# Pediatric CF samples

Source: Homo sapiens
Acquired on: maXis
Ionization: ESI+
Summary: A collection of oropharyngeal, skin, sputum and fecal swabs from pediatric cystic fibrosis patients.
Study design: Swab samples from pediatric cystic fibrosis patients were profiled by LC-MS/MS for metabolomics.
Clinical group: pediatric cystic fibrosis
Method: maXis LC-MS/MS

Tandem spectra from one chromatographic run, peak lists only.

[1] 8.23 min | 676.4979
133.084 (14%)
149.059 (5%)
163.075 (13%)
165.092 (5%)
177.112 (5%)
184.071 (6%)
289.251 (7%)
333.277 (11%)
337.103 (48%)
338.106 (5%)
365.135 (100%)
366.137 (11%)
411.154 (5%)
489.338 (5%)
533.368 (5%)
659.464 (5%)
674.407 (19%)
674.910 (14%)

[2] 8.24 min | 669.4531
131.073 (4%)
133.084 (9%)
163.072 (5%)
177.109 (5%)
221.138 (5%)
325.196 (51%)
326.198 (9%)
327.192 (4%)
365.134 (100%)
366.136 (21%)
369.295 (8%)
591.356 (5%)
655.489 (5%)
661.446 (6%)
663.425 (6%)
663.913 (5%)

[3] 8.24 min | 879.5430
133.083 (11%)
245.143 (9%)
289.184 (9%)
441.259 (9%)
451.266 (100%)
452.267 (28%)
456.434 (10%)
497.273 (10%)
519.332 (9%)
527.721 (10%)
640.915 (10%)
654.617 (9%)
723.424 (19%)
863.576 (34%)
864.579 (13%)
877.445 (11%)
877.509 (14%)
877.600 (13%)

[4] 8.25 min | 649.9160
133.085 (7%)
163.072 (4%)
177.112 (5%)
337.103 (100%)
338.108 (13%)
641.403 (6%)
641.906 (5%)
647.435 (9%)

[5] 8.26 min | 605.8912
117.091 (36%)
133.082 (21%)
141.162 (18%)
157.121 (16%)
175.133 (50%)
177.109 (19%)
233.174 (49%)
257.076 (22%)
261.106 (16%)
325.195 (41%)
337.097 (17%)
365.134 (76%)
366.135 (25%)
407.297 (20%)
427.362 (16%)
597.381 (18%)
597.883 (17%)
603.409 (100%)

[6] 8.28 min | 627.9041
133.085 (23%)
141.163 (5%)
177.110 (15%)
195.038 (5%)
221.137 (8%)
325.198 (100%)
326.202 (26%)
337.101 (8%)
393.351 (17%)
394.352 (6%)
395.368 (11%)
411.362 (27%)
412.371 (9%)
415.255 (5%)
429.376 (5%)
455.163 (5%)
611.474 (8%)
619.894 (8%)

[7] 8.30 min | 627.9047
89.059 (5%)
133.084 (24%)
141.166 (4%)
169.023 (4%)
177.111 (15%)
221.137 (5%)
325.196 (100%)
326.200 (23%)
337.106 (9%)
393.348 (11%)
411.142 (7%)
411.359 (11%)
412.365 (8%)
415.245 (5%)
611.472 (14%)
619.389 (7%)
619.896 (9%)

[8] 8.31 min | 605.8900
115.074 (36%)
117.090 (82%)
133.084 (45%)
141.166 (31%)
169.020 (25%)
175.135 (32%)
177.111 (36%)
233.171 (58%)
261.105 (28%)
365.136 (100%)
366.144 (33%)
389.155 (41%)
395.241 (50%)
411.353 (32%)
527.302 (25%)
566.268 (31%)
597.377 (63%)
603.419 (83%)

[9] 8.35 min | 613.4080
87.044 (14%)
95.086 (8%)
117.092 (14%)
133.088 (8%)
165.131 (8%)
175.130 (9%)
240.150 (7%)
255.158 (13%)
389.247 (8%)
390.248 (9%)
395.372 (10%)
411.364 (10%)
429.286 (12%)
447.285 (8%)
505.331 (11%)
563.362 (7%)
611.455 (9%)
613.410 (100%)

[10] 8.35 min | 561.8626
90.092 (12%)
105.035 (18%)
133.085 (47%)
169.025 (16%)
185.191 (22%)
213.054 (9%)
261.110 (60%)
275.091 (11%)
283.157 (10%)
325.195 (88%)
325.320 (9%)
393.352 (9%)
398.362 (28%)
472.780 (12%)
483.269 (13%)
543.220 (19%)
553.846 (11%)
559.380 (100%)

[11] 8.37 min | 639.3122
269.135 (5%)
325.197 (69%)
325.260 (5%)
326.197 (15%)
337.103 (100%)
337.196 (4%)
338.102 (20%)
637.423 (28%)

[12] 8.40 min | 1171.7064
277.217 (6%)
505.349 (6%)
549.477 (7%)
580.295 (7%)
601.789 (10%)
621.310 (8%)
634.571 (8%)
661.303 (7%)
681.830 (7%)
762.551 (7%)
771.611 (8%)
803.041 (7%)
881.400 (7%)
897.926 (7%)
929.662 (9%)
934.485 (7%)
998.171 (6%)
1171.705 (100%)

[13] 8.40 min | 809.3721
184.072 (25%)
291.233 (4%)
293.215 (4%)
313.925 (5%)
337.101 (15%)
338.104 (6%)
365.143 (4%)
439.191 (4%)
465.328 (4%)
495.254 (100%)
496.258 (26%)
496.404 (4%)
497.267 (6%)
505.274 (4%)

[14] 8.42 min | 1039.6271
133.087 (6%)
273.183 (4%)
282.208 (4%)
289.172 (6%)
368.234 (4%)
369.346 (4%)
389.252 (4%)
410.266 (4%)
411.919 (6%)
427.281 (4%)
429.366 (5%)
587.327 (4%)
620.624 (6%)
620.953 (5%)
698.718 (5%)
801.268 (5%)
1037.606 (4%)
1039.624 (100%)

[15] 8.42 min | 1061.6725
133.139 (7%)
135.077 (9%)
221.116 (6%)
266.138 (6%)
367.170 (6%)
380.850 (6%)
411.374 (6%)
432.736 (6%)
556.348 (6%)
575.302 (9%)
587.294 (8%)
597.277 (7%)
645.990 (6%)
854.650 (6%)
1040.696 (18%)
1041.688 (8%)
1059.649 (7%)
1061.673 (100%)

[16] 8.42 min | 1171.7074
139.073 (6%)
239.147 (5%)
279.156 (5%)
283.180 (7%)
480.947 (5%)
559.273 (6%)
561.242 (6%)
575.337 (8%)
618.312 (5%)
693.376 (6%)
697.315 (5%)
801.899 (6%)
813.879 (9%)
832.867 (5%)
861.403 (6%)
922.212 (7%)
945.474 (5%)
1171.711 (100%)

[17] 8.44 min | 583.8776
125.001 (47%)
133.087 (100%)
169.025 (45%)
177.110 (84%)
221.141 (45%)
264.268 (40%)
301.109 (50%)
327.200 (70%)
365.136 (76%)
367.115 (40%)
371.230 (41%)
384.188 (47%)
499.192 (52%)
567.453 (85%)
573.395 (44%)
575.360 (77%)
581.299 (50%)
581.430 (56%)

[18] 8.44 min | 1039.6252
221.130 (6%)
289.169 (5%)
412.371 (5%)
432.829 (4%)
466.906 (5%)
485.256 (4%)
505.832 (4%)
561.670 (6%)
567.315 (5%)
593.776 (5%)
619.314 (4%)
645.732 (4%)
685.312 (5%)
858.155 (5%)
882.623 (5%)
882.730 (4%)
1037.482 (5%)
1039.625 (100%)

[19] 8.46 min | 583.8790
89.062 (25%)
125.001 (28%)
133.087 (100%)
163.074 (60%)
175.073 (25%)
177.116 (43%)
364.201 (27%)
371.227 (40%)
384.189 (34%)
411.138 (25%)
445.300 (28%)
455.164 (31%)
463.213 (30%)
517.180 (31%)
567.447 (26%)
575.365 (45%)
581.409 (27%)
582.295 (30%)

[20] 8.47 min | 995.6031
156.090 (3%)
207.097 (3%)
273.244 (3%)
457.365 (3%)
461.335 (3%)
503.272 (4%)
504.918 (4%)
515.263 (3%)
517.766 (3%)
523.289 (4%)
528.908 (3%)
543.372 (4%)
558.699 (3%)
689.989 (3%)
848.500 (3%)
993.550 (3%)
993.657 (3%)
995.600 (100%)

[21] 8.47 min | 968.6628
117.090 (7%)
141.162 (13%)
149.062 (8%)
177.108 (10%)
205.142 (7%)
229.216 (18%)
265.160 (8%)
273.243 (9%)
389.154 (7%)
415.255 (9%)
497.273 (17%)
499.373 (7%)
951.637 (100%)
952.640 (50%)
953.640 (17%)
965.516 (8%)
965.556 (9%)
965.611 (7%)

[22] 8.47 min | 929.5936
95.050 (5%)
118.086 (3%)
164.118 (4%)
177.113 (7%)
185.110 (3%)
337.102 (6%)
453.324 (4%)
471.345 (3%)
492.002 (4%)
572.784 (3%)
615.439 (5%)
713.371 (4%)
736.439 (4%)
908.617 (7%)
909.625 (6%)
927.450 (15%)
927.572 (8%)
929.592 (100%)

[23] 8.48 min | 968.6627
89.058 (7%)
221.136 (12%)
229.214 (5%)
273.236 (15%)
317.156 (5%)
495.267 (9%)
497.267 (14%)
499.370 (7%)
503.295 (9%)
523.316 (7%)
547.327 (5%)
558.805 (5%)
591.350 (10%)
663.407 (5%)
951.636 (100%)
952.639 (46%)
953.647 (16%)
965.570 (6%)

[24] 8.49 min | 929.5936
171.101 (4%)
177.112 (6%)
301.204 (3%)
337.101 (11%)
338.110 (4%)
342.859 (3%)
423.178 (3%)
453.280 (5%)
478.884 (3%)
547.354 (3%)
563.373 (3%)
584.539 (3%)
615.289 (4%)
908.615 (8%)
909.620 (6%)
927.444 (13%)
927.582 (5%)
929.596 (100%)

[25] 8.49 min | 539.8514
117.088 (27%)
125.000 (36%)
133.088 (100%)
135.113 (25%)
141.165 (27%)
163.071 (44%)
177.115 (45%)
257.077 (26%)
327.199 (49%)
401.289 (26%)
433.175 (32%)
455.164 (29%)
521.233 (26%)
523.416 (34%)
524.420 (41%)
531.334 (29%)
537.307 (43%)
537.392 (30%)

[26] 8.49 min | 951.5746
133.089 (10%)
176.140 (5%)
221.137 (8%)
495.253 (5%)
497.264 (9%)
498.275 (5%)
499.365 (7%)
504.499 (6%)
523.217 (5%)
601.312 (5%)
609.324 (12%)
619.339 (4%)
634.267 (5%)
649.293 (6%)
669.722 (4%)
694.659 (6%)
948.529 (4%)
951.575 (100%)

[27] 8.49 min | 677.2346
140.069 (8%)
158.081 (7%)
163.075 (17%)
177.111 (5%)
184.073 (12%)
291.055 (6%)
337.102 (53%)
365.134 (100%)
366.141 (11%)
457.124 (12%)
496.400 (9%)
512.433 (7%)
513.428 (11%)
514.408 (27%)
515.413 (12%)
555.196 (8%)
675.407 (8%)
677.235 (71%)

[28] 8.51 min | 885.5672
133.093 (3%)
177.118 (2%)
184.076 (3%)
222.133 (2%)
285.097 (2%)
285.219 (3%)
414.318 (2%)
484.403 (2%)
495.337 (2%)
577.385 (3%)
864.593 (5%)
865.571 (3%)
881.492 (2%)
882.450 (2%)
882.570 (2%)
883.438 (4%)
883.580 (4%)
885.568 (100%)

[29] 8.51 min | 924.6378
907.607 (27%)
908.615 (8%)
922.009 (100%)
923.017 (23%)

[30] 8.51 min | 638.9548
117.092 (25%)
157.126 (7%)
175.133 (21%)
186.128 (7%)
233.174 (18%)
291.213 (17%)
325.198 (85%)
326.199 (24%)
337.104 (100%)
338.109 (23%)
349.259 (15%)
356.204 (6%)
371.248 (6%)
411.359 (11%)
426.321 (7%)
636.419 (8%)
637.301 (34%)
637.404 (16%)

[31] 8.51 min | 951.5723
133.082 (4%)
163.068 (3%)
462.191 (4%)
498.287 (5%)
565.213 (3%)
601.309 (18%)
602.310 (17%)
603.308 (3%)
605.319 (3%)
609.330 (8%)
641.806 (3%)
689.792 (3%)
707.307 (3%)
715.924 (3%)
893.437 (4%)
947.555 (3%)
949.612 (4%)
951.576 (100%)

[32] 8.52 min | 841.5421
189.131 (4%)
261.128 (7%)
365.127 (4%)
369.294 (4%)
411.144 (4%)
413.322 (5%)
417.297 (4%)
445.224 (3%)
471.186 (4%)
497.271 (11%)
533.360 (5%)
545.249 (3%)
595.320 (5%)
601.310 (51%)
602.312 (11%)
603.315 (6%)
821.564 (4%)
841.542 (100%)

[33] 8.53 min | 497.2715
213.071 (3%)
269.129 (6%)
270.136 (7%)
329.089 (9%)
365.205 (5%)
367.132 (6%)
375.198 (5%)
385.145 (28%)
386.153 (4%)
401.282 (6%)
429.310 (4%)
438.248 (4%)
441.210 (63%)
442.207 (15%)
445.308 (4%)
495.258 (7%)
495.298 (4%)
497.270 (100%)

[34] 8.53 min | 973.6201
141.168 (3%)
377.326 (2%)
398.249 (2%)
399.308 (2%)
401.202 (2%)
459.267 (2%)
459.846 (2%)
541.768 (2%)
579.338 (2%)
601.305 (17%)
601.413 (2%)
602.311 (7%)
867.572 (2%)
951.647 (2%)
952.639 (11%)
953.646 (6%)
971.610 (2%)
973.621 (100%)

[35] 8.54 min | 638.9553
117.091 (66%)
175.133 (84%)
186.123 (19%)
233.174 (57%)
262.994 (16%)
291.216 (20%)
325.198 (100%)
326.203 (26%)
331.212 (14%)
337.103 (87%)
338.104 (15%)
389.248 (30%)
425.314 (14%)
505.331 (15%)
563.373 (22%)
628.476 (13%)
637.312 (48%)
637.441 (14%)

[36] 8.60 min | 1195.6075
601.310 (19%)
602.311 (7%)
617.287 (100%)
618.289 (37%)
619.281 (14%)

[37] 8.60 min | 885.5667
133.089 (4%)
275.195 (4%)
339.248 (3%)
391.700 (3%)
410.228 (3%)
459.268 (6%)
461.177 (3%)
489.351 (4%)
522.353 (2%)
526.273 (3%)
567.315 (3%)
601.322 (6%)
602.302 (4%)
864.585 (5%)
865.602 (5%)
883.591 (3%)
883.704 (2%)
885.567 (100%)

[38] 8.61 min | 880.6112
133.084 (10%)
141.165 (9%)
185.190 (13%)
221.134 (6%)
229.216 (16%)
231.062 (6%)
273.243 (15%)
353.216 (6%)
459.272 (7%)
481.288 (8%)
503.294 (9%)
547.322 (10%)
601.306 (19%)
602.314 (9%)
863.583 (100%)
864.592 (56%)
865.595 (11%)
878.507 (8%)

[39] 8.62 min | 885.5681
133.087 (2%)
135.116 (3%)
227.129 (4%)
339.251 (2%)
426.281 (2%)
445.308 (3%)
489.335 (3%)
504.300 (2%)
521.349 (2%)
533.362 (2%)
601.313 (7%)
602.311 (2%)
819.501 (2%)
864.596 (5%)
865.586 (5%)
883.512 (2%)
884.012 (2%)
885.566 (100%)

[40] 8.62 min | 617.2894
177.111 (5%)
203.051 (8%)
269.131 (13%)
315.092 (6%)
319.119 (6%)
321.053 (5%)
390.164 (7%)
431.110 (8%)
459.268 (6%)
487.167 (10%)
505.186 (6%)
561.240 (13%)
562.254 (9%)
599.427 (5%)
614.427 (8%)
615.372 (8%)
615.429 (26%)
617.298 (100%)

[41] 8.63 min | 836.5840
117.088 (8%)
133.085 (12%)
177.113 (8%)
184.072 (21%)
229.216 (23%)
257.087 (10%)
261.128 (13%)
273.244 (11%)
459.273 (10%)
481.277 (12%)
547.328 (10%)
601.310 (99%)
602.311 (24%)
617.366 (9%)
706.478 (8%)
819.558 (100%)
820.562 (35%)
821.558 (21%)

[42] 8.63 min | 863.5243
109.099 (2%)
133.085 (2%)
169.025 (4%)
191.137 (2%)
287.175 (2%)
289.185 (2%)
315.097 (2%)
519.310 (3%)
521.334 (2%)
527.235 (3%)
535.240 (2%)
545.278 (4%)
601.293 (5%)
726.455 (2%)
859.465 (2%)
861.561 (5%)
861.635 (3%)
863.522 (100%)

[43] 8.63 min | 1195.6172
579.333 (4%)
601.309 (24%)
602.309 (8%)
617.293 (100%)
618.301 (35%)
619.291 (12%)

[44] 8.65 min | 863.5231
117.092 (3%)
159.118 (3%)
165.121 (3%)
227.123 (3%)
301.101 (3%)
348.173 (2%)
371.211 (3%)
380.242 (2%)
402.245 (2%)
521.346 (3%)
549.296 (3%)
601.308 (4%)
697.349 (2%)
859.416 (3%)
859.512 (3%)
861.557 (4%)
861.605 (5%)
863.522 (100%)

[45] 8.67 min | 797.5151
177.110 (4%)
184.074 (6%)
221.141 (3%)
229.792 (3%)
337.103 (8%)
338.104 (3%)
411.136 (5%)
481.273 (17%)
482.276 (4%)
483.275 (3%)
483.380 (7%)
489.339 (4%)
508.265 (5%)
524.425 (3%)
776.536 (4%)
795.432 (4%)
795.524 (4%)
797.511 (100%)

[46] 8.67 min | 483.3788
105.031 (9%)
114.057 (7%)
125.067 (8%)
126.089 (10%)
138.087 (14%)
141.056 (12%)
152.112 (8%)
155.088 (16%)
179.035 (9%)
201.031 (8%)
221.159 (14%)
239.049 (8%)
253.190 (9%)
368.159 (11%)
425.221 (12%)
481.277 (39%)
481.358 (10%)
483.379 (100%)

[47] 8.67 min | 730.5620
124.997 (4%)
133.086 (11%)
177.112 (13%)
184.072 (100%)
185.074 (8%)
247.220 (4%)
514.453 (5%)
713.542 (4%)

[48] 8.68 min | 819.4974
117.094 (2%)
184.071 (11%)
193.158 (2%)
222.124 (3%)
273.236 (3%)
275.084 (4%)
359.224 (3%)
365.134 (7%)
393.006 (2%)
409.347 (2%)
479.253 (2%)
481.275 (3%)
511.242 (3%)
516.277 (3%)
578.308 (2%)
816.522 (2%)
817.532 (2%)
819.497 (100%)

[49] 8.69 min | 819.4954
125.083 (2%)
133.083 (5%)
149.059 (5%)
184.073 (4%)
226.952 (2%)
229.215 (2%)
365.138 (4%)
407.171 (4%)
409.878 (3%)
413.038 (3%)
479.250 (3%)
481.280 (5%)
481.374 (2%)
637.594 (3%)
816.537 (3%)
816.576 (4%)
817.503 (3%)
819.498 (100%)

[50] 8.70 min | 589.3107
143.034 (16%)
199.097 (10%)
209.055 (29%)
245.101 (22%)
265.120 (20%)
267.122 (11%)
295.148 (23%)
309.051 (15%)
323.153 (12%)
327.069 (13%)
379.207 (27%)
397.215 (30%)
398.214 (16%)
477.181 (11%)
533.246 (16%)
587.385 (11%)
587.448 (13%)
589.311 (100%)

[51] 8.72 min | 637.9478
115.075 (49%)
117.093 (13%)
133.081 (11%)
173.115 (22%)
175.131 (36%)
185.115 (14%)
191.128 (16%)
195.149 (10%)
231.158 (18%)
325.197 (100%)
337.105 (75%)
338.103 (18%)
387.231 (18%)
445.269 (11%)
505.339 (11%)
635.368 (14%)
635.453 (14%)
636.412 (11%)

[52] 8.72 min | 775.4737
107.045 (4%)
133.086 (5%)
184.074 (38%)
221.130 (4%)
264.271 (4%)
309.242 (4%)
365.134 (13%)
419.902 (4%)
433.278 (4%)
435.214 (11%)
436.232 (4%)
465.332 (4%)
527.318 (4%)
771.509 (5%)
772.470 (5%)
772.519 (6%)
773.532 (10%)
775.470 (100%)

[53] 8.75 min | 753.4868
109.095 (3%)
131.070 (7%)
184.073 (42%)
185.074 (4%)
199.133 (3%)
229.138 (3%)
277.214 (3%)
311.731 (3%)
323.082 (3%)
363.277 (4%)
367.113 (12%)
389.241 (3%)
401.292 (3%)
445.314 (10%)
732.512 (5%)
751.487 (4%)
751.517 (4%)
753.487 (100%)

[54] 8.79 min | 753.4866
177.122 (5%)
184.072 (62%)
239.148 (3%)
277.173 (3%)
323.083 (8%)
325.189 (4%)
337.279 (3%)
367.115 (10%)
401.283 (7%)
411.140 (3%)
443.352 (3%)
445.309 (8%)
481.246 (3%)
523.362 (4%)
569.464 (5%)
749.522 (4%)
751.517 (16%)
753.489 (100%)

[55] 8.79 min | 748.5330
141.161 (6%)
184.072 (17%)
327.195 (4%)
435.208 (11%)
436.202 (5%)
731.498 (19%)
732.514 (5%)
745.507 (100%)
746.514 (70%)

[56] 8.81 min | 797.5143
184.071 (8%)
277.213 (2%)
283.179 (3%)
323.085 (4%)
337.103 (5%)
365.135 (3%)
367.111 (3%)
384.282 (2%)
401.282 (4%)
445.325 (4%)
463.255 (2%)
489.337 (5%)
738.503 (2%)
776.525 (4%)
795.456 (3%)
795.503 (3%)
795.546 (3%)
797.513 (100%)

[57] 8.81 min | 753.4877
105.035 (3%)
109.097 (4%)
121.105 (3%)
184.073 (44%)
185.079 (4%)
285.226 (3%)
323.085 (10%)
367.111 (3%)
384.274 (3%)
389.306 (3%)
401.280 (7%)
445.309 (7%)
463.244 (3%)
489.344 (3%)
551.312 (4%)
751.418 (4%)
751.543 (4%)
753.484 (100%)

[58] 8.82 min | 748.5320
119.085 (4%)
133.083 (6%)
135.116 (4%)
141.163 (5%)
184.073 (35%)
227.129 (5%)
229.214 (5%)
263.124 (5%)
273.240 (4%)
337.099 (5%)
365.149 (5%)
591.351 (6%)
631.412 (4%)
731.513 (34%)
732.504 (7%)
745.504 (100%)
746.509 (47%)
748.530 (6%)

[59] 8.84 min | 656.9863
115.075 (27%)
117.091 (100%)
127.153 (26%)
133.085 (28%)
175.129 (36%)
176.132 (27%)
177.110 (48%)
233.172 (94%)
264.173 (26%)
309.281 (77%)
310.282 (66%)
311.281 (51%)
389.252 (32%)
503.298 (52%)
571.822 (32%)
643.450 (74%)
655.363 (32%)
655.455 (51%)

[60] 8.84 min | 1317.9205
117.085 (9%)
143.107 (7%)
175.113 (8%)
175.133 (11%)
187.108 (9%)
234.179 (8%)
235.180 (7%)
291.218 (8%)
407.288 (11%)
563.092 (8%)
730.585 (7%)
758.005 (9%)
819.284 (9%)
930.578 (11%)
940.409 (8%)
1006.990 (9%)
1313.991 (25%)
1317.923 (100%)

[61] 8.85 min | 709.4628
133.085 (4%)
184.072 (21%)
279.061 (6%)
323.084 (15%)
337.103 (6%)
365.134 (41%)
366.135 (9%)
367.114 (8%)
401.287 (7%)
445.309 (5%)
455.275 (5%)
481.249 (5%)
507.280 (6%)
567.324 (6%)
706.432 (5%)
707.405 (6%)
707.468 (15%)
709.463 (100%)

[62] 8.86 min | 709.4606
184.074 (10%)
261.218 (4%)
279.058 (3%)
323.084 (10%)
325.196 (6%)
337.108 (4%)
339.249 (3%)
357.262 (6%)
365.135 (26%)
366.139 (6%)
401.288 (11%)
445.319 (3%)
463.238 (3%)
507.268 (3%)
706.386 (5%)
706.454 (4%)
707.473 (6%)
709.461 (100%)

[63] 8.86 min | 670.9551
115.078 (19%)
117.089 (16%)
175.127 (43%)
233.173 (19%)
244.163 (15%)
291.216 (22%)
325.197 (22%)
365.132 (78%)
366.142 (20%)
389.253 (21%)
447.290 (34%)
505.333 (31%)
621.419 (24%)
667.465 (15%)
668.541 (15%)
669.358 (16%)
669.451 (23%)
670.960 (100%)

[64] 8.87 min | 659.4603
643.454 (8%)
657.453 (100%)
659.457 (11%)

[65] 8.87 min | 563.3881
107.084 (6%)
149.057 (5%)
165.087 (18%)
207.100 (10%)
207.134 (100%)
208.143 (6%)
249.145 (9%)
251.128 (13%)
261.111 (6%)
266.150 (8%)
267.155 (15%)
295.118 (6%)
325.195 (19%)
365.268 (6%)
509.267 (6%)
560.428 (9%)
561.323 (8%)
561.413 (6%)

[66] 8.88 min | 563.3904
124.051 (5%)
165.087 (25%)
193.052 (4%)
207.099 (14%)
207.135 (100%)
208.137 (12%)
215.126 (5%)
249.144 (18%)
251.125 (25%)
252.139 (6%)
267.156 (12%)
283.079 (6%)
309.277 (6%)
325.197 (11%)
560.413 (5%)
561.345 (5%)
561.394 (9%)
563.394 (10%)

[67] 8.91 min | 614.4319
99.118 (3%)
109.098 (2%)
113.060 (3%)
124.998 (3%)
169.025 (6%)
203.014 (3%)
221.135 (2%)
310.281 (3%)
319.119 (5%)
319.194 (4%)
323.151 (3%)
331.175 (4%)
337.105 (4%)
396.366 (8%)
459.266 (3%)
599.425 (5%)
612.410 (3%)
614.430 (100%)

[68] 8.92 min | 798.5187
133.087 (9%)
184.070 (27%)
281.120 (6%)
283.170 (8%)
337.102 (9%)
339.245 (6%)
365.138 (9%)
367.114 (8%)
385.259 (7%)
401.284 (12%)
423.355 (6%)
483.383 (12%)
529.389 (6%)
795.440 (6%)
795.542 (7%)
796.537 (10%)
796.616 (6%)
798.516 (100%)

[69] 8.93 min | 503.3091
93.097 (8%)
135.043 (12%)
151.072 (9%)
177.031 (23%)
186.978 (11%)
215.044 (10%)
243.038 (47%)
271.108 (18%)
272.117 (9%)
289.121 (8%)
293.268 (8%)
299.100 (10%)
317.113 (8%)
373.174 (95%)
429.235 (85%)
430.230 (15%)
430.263 (9%)
503.311 (100%)

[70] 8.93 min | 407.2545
105.070 (6%)
118.988 (5%)
136.999 (81%)
138.003 (10%)
164.994 (100%)
183.000 (9%)
221.058 (5%)
249.125 (6%)
283.256 (15%)

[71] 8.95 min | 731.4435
133.084 (4%)
184.073 (67%)
185.071 (3%)
297.274 (7%)
337.109 (3%)
415.237 (3%)
687.446 (3%)
729.421 (4%)
729.489 (4%)
731.443 (100%)

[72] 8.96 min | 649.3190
239.018 (8%)
267.013 (8%)
277.215 (11%)
285.025 (30%)
295.001 (9%)
301.201 (9%)
309.276 (100%)
310.284 (17%)
313.019 (23%)
331.024 (13%)
337.102 (91%)
387.099 (10%)
519.180 (8%)
593.249 (13%)
595.276 (16%)
647.335 (14%)
647.442 (11%)
649.318 (91%)

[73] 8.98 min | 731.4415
133.086 (4%)
149.059 (3%)
184.072 (35%)
185.074 (3%)
186.077 (2%)
205.122 (2%)
261.106 (2%)
291.218 (2%)
337.105 (6%)
338.111 (2%)
415.242 (10%)
416.245 (2%)
423.271 (2%)
459.270 (2%)
728.496 (2%)
729.449 (5%)
729.511 (3%)
731.441 (100%)

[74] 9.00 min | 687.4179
184.074 (2%)
215.028 (2%)
231.061 (2%)
233.173 (4%)
245.134 (2%)
297.283 (2%)
327.225 (3%)
351.068 (3%)
355.061 (2%)
369.068 (2%)
391.223 (2%)
459.224 (2%)
526.454 (3%)
527.446 (2%)
684.442 (2%)
685.363 (3%)
685.465 (14%)
687.416 (100%)
